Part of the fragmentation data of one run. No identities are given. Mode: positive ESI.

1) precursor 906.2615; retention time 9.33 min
207.0319	1
221.0833	4
266.9982	1
281.0506	5
295.1027	1
341.0168	6
355.0693	15
400.9838	1
415.0367	1
429.0880	22
503.1082	2
651.1434	1
889.2278	2
906.2567	100

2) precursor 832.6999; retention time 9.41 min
88.1125	4
281.0482	3
355.0650	7
521.4564	22
523.4690	27
549.4744	5
549.4968	3
575.4958	7
575.5172	3
601.5283	13
603.5245	7
649.5118	3
815.6913	16
832.7084	100

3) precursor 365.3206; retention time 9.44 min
59.0634	3
93.0671	3
149.0284	3
157.1030	6
171.1208	1
183.1183	1
197.1350	6
242.9562	4
304.9288	2
320.2981	24
320.9727	7
348.3157	3
365.3160	100

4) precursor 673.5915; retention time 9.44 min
147.1167	4
175.1495	3
203.1702	4
215.1832	3
229.1845	5
243.2128	7
273.2632	4
305.2480	9
367.3355	11
369.3516	100
370.3566	8
638.4617	3
655.6620	6
655.7021	3

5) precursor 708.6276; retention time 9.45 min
295.2298	13
367.3274	3
369.3517	48
411.3567	3
551.3293	6
593.5288	4
607.4019	7
641.6522	4
663.4537	19
663.5723	8
673.5908	18
673.6923	3
691.6846	7
708.6257	100

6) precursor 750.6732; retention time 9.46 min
88.1130	24
451.3662	2
453.3791	1
453.3990	3
477.3908	2
477.4116	1
479.4065	2
493.4283	2
507.4368	1
549.4885	8
575.5052	2
577.5257	1
715.6639	2
750.6685	100

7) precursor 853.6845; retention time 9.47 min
59.0616	36
534.4681	13
551.4941	21
568.5178	13
580.5046	54
594.5095	31
597.4966	21
689.5853	15
793.5641	26
793.6049	100
835.8218	24
836.7006	24
836.7225	12
850.9823	33

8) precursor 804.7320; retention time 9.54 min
355.0684	14
371.1165	17
413.2700	87
414.2688	100
522.4727	13
523.4651	13
524.5572	15
531.4210	23
577.5194	41
589.5226	14
601.5068	12
621.4728	25
745.4685	17
787.7359	27

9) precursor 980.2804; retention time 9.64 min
147.0645	1
207.0312	1
221.0837	3
266.9985	1
281.0505	8
295.1036	1
341.0184	4
355.0702	8
369.1215	1
415.0373	2
429.0889	12
503.1057	10
963.2559	2
980.2783	100

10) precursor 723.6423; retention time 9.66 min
59.0613	3
495.2639	1
551.3328	2
551.3448	1
607.3859	3
608.5655	1
663.4552	18
664.4329	1
674.6661	1
706.4822	2
706.7220	2
723.6328	100

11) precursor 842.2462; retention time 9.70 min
263.2330	4
496.4415	6
543.4487	12
545.4551	100
547.4716	53
571.4725	28
573.4879	8
597.4868	32
599.5029	46
601.5079	6
624.4950	5
807.6808	6
825.6975	52
842.2536	4

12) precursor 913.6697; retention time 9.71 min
88.1119	5
576.5097	1
598.5096	1
599.5001	3
599.5173	2
600.5000	7
601.5165	13
602.5224	26
613.4829	1
614.4875	2
626.5312	2
896.7347	9
897.7151	3
913.6739	100

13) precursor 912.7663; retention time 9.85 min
88.1132	2
575.4974	1
577.5188	6
591.4961	1
599.4901	2
599.5167	2
601.5186	30
603.5315	24
613.4805	3
615.4896	1
625.5182	4
877.7320	2
895.7343	11
912.7710	100

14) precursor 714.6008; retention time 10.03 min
161.1348	5
367.3368	17
368.3380	3
369.3508	100
385.3470	10
714.6034	66

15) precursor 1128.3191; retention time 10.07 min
207.0316	1
221.0841	4
281.0507	5
295.1029	2
341.0168	3
355.0696	12
369.1222	1
415.0363	1
429.0886	14
503.1076	5
577.1245	1
651.1479	1
1111.2915	4
1128.3149	100

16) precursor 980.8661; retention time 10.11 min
102.1284	9
207.0323	1
221.0866	1
281.0511	2
341.0168	1
355.0720	2
356.0580	1
429.0868	4
430.0901	1
430.1063	1
503.1007	2
504.1133	1
963.6631	1
980.8574	100

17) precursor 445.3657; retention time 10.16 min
139.0774	19
165.0948	14
185.1176	4
186.1189	4
189.1257	13
193.0796	7
307.2980	9
341.0138	9
385.3479	6
399.3613	22
417.3628	9
417.3893	13
427.3642	16
445.3655	100

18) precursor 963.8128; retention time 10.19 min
59.0626	4
601.5251	2
685.4438	1
862.7520	1
878.7303	15
881.7516	2
903.7407	1
903.7838	1
905.7396	1
905.7884	1
960.7548	1
963.8132	100

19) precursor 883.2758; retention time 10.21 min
544.4594	7
578.8278	26
579.8032	10
579.8394	8
580.8405	11
581.8282	5
599.5155	29
600.5026	40
602.5340	5
610.8720	20
611.8906	5
617.5253	7
864.7664	12
883.2802	100

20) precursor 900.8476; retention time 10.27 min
576.5066	14
577.5103	14
598.4909	7
599.5012	31
600.5069	76
601.5117	100
602.5219	86
603.5258	100
604.5381	32
605.5410	34
626.5225	14
627.5270	20
865.7547	13
883.7659	97

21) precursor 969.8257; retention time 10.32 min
88.1128	100
89.1158	11
577.5192	8
578.5164	8
827.7153	6
909.6665	5

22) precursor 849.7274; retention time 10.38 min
548.4760	4
549.4880	23
550.4915	39
551.5037	35
552.5067	59
575.5037	59
576.5067	100
577.5184	13
578.5225	26
603.5345	6
604.5392	13
832.7470	5

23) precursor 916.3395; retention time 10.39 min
610.8719	9
611.8787	67
612.8855	62
613.8923	30
614.8923	3
916.3394	100

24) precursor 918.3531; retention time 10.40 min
611.9086	4
612.8863	26
613.8911	100
614.8983	27
918.3522	88

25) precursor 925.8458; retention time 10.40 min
287.2370	10
339.2894	7
577.5191	15
578.5217	22
603.5345	57
604.5387	100
623.5060	11
624.5075	25
625.5207	19
626.5234	38
627.5370	11
628.5394	23
652.5370	15
908.7814	53

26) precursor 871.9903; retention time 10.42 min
265.2609	27
574.4894	70
575.4998	100
576.5259	48
577.5164	32
597.4869	27
598.4758	27
598.5045	63
599.4873	35
599.5115	66
600.5563	58
601.5086	33
601.5357	33
854.7525	49

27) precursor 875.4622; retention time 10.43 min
263.2367	5
574.4906	4
575.5029	90
576.5055	88
577.5176	83
578.5208	87
601.5185	93
602.5223	100
603.5357	8
604.5367	13
840.7510	5
857.7568	5
858.7638	28
872.9917	4

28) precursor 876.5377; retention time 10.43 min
263.2365	4
575.5029	34
576.5071	86
577.5118	100
578.5217	84
579.5257	75
601.5192	28
602.5224	91
603.5257	95
604.5379	9
605.5415	9
841.7521	5
859.7664	29
873.9915	3

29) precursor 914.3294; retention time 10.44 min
608.8575	3
609.8682	29
610.8736	33
611.8817	27
612.8867	15
613.8907	6
614.8969	1
895.8644	2
914.3294	100

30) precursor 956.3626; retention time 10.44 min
59.0619	3
74.1010	3
577.5105	1
603.5449	1
604.5388	1
651.5297	1
673.4988	1
673.5281	3
950.8648	2
956.3607	100

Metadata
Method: positive mode QTOF
Run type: pooled QC
Data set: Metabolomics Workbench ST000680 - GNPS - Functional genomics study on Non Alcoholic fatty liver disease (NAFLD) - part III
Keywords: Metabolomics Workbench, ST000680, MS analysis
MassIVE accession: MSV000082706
